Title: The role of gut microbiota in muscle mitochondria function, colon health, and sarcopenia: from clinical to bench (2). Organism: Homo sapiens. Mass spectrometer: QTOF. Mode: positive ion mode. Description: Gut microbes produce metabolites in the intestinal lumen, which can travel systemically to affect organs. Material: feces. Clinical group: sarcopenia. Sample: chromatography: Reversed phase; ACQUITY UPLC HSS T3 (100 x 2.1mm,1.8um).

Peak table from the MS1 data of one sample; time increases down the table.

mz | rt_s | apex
361.234 | 483 | 8.4e2
228.196 | 483 | 3.9e2
526.431 | 483 | 2.6e2
163.076 | 485 | 4.9e2
229.141 | 485 | 3.6e2
694.139 | 485 | 3.0e2
432.238 | 485 | 1.3e3
354.227 | 485 | 1.3e3
570.456 | 485 | 2.4e2
453.167 | 486 | 1.0e3
119.085 | 486 | 6.5e2
312.159 | 486 | 5.1e2
295.190 | 487 | 4.8e2
332.279 | 488 | 3.7e2
462.258 | 489 | 1.5e3
595.347 | 489 | 4.2e2
299.256 | 489 | 3.6e2
501.317 | 489 | 2.7e2
394.071 | 490 | 1.2e3
305.210 | 490 | 6.4e2
345.204 | 491 | 3.5e2
337.201 | 491 | 1.0e3
94.041 | 491 | 8.9e2
179.070 | 491 | 4.3e2
433.342 | 491 | 3.8e2
259.169 | 492 | 5.3e2
520.339 | 492 | 1.4e3
696.413 | 492 | 4.5e2
542.320 | 492 | 3.9e2
482.406 | 493 | 2.9e2
529.889 | 493 | 5.3e2
107.967 | 494 | 4.7e2
81.070 | 495 | 2.5e2
261.221 | 495 | 4.2e2
298.246 | 495 | 3.1e2
418.388 | 496 | 8.0e2
449.285 | 496 | 3.0e2
718.335 | 497 | 4.4e2
491.267 | 497 | 3.2e2
410.326 | 497 | 8.1e2
339.268 | 497 | 6.1e2
375.289 | 497 | 5.5e2
767.580 | 498 | 1.4e3
473.240 | 498 | 8.5e2
501.318 | 498 | 4.2e2
349.274 | 498 | 3.7e2
516.233 | 498 | 6.1e2
375.214 | 500 | 1.3e3
335.221 | 500 | 1.1e3
805.557 | 500 | 7.9e2
177.090 | 500 | 7.6e2
545.343 | 500 | 3.8e2
852.622 | 500 | 1.4e3
353.231 | 500 | 6.8e2
677.370 | 500 | 5.9e2
547.360 | 500 | 5.3e2
429.239 | 500 | 5.3e2
373.273 | 500 | 4.4e2
476.303 | 501 | 7.4e2
455.312 | 501 | 3.2e2
898.679 | 501 | 7.0e2
897.674 | 501 | 6.5e2
477.314 | 501 | 4.7e2
526.430 | 501 | 2.8e2
289.191 | 502 | 6.3e2
415.320 | 502 | 4.6e2
595.347 | 502 | 4.0e2
312.159 | 502 | 3.4e2
311.221 | 503 | 4.3e2
269.211 | 503 | 3.1e2
298.246 | 503 | 4.7e2
328.247 | 503 | 3.4e2
468.368 | 504 | 6.5e2
251.200 | 504 | 3.5e2
346.330 | 504 | 3.0e2
459.345 | 504 | 2.8e2
314.268 | 505 | 1.0e3
718.334 | 505 | 6.4e2
104.107 | 505 | 3.9e2
441.335 | 505 | 3.7e2
396.238 | 505 | 3.7e2
470.327 | 505 | 3.3e2
280.236 | 505 | 2.9e2
393.261 | 506 | 6.1e2
395.276 | 506 | 5.6e2
149.060 | 506 | 3.1e2
546.377 | 506 | 2.7e2
338.967 | 507 | 4.2e2
240.987 | 507 | 3.1e2
80.948 | 508 | 3.2e2
262.981 | 508 | 6.0e2
515.333 | 509 | 6.0e2
476.273 | 509 | 4.2e2
320.228 | 509 | 4.1e2
332.279 | 509 | 4.0e2
89.060 | 509 | 3.0e2
158.997 | 509 | 2.9e2
180.978 | 509 | 1.3e3
454.293 | 509 | 1.1e3
256.964 | 509 | 9.6e2
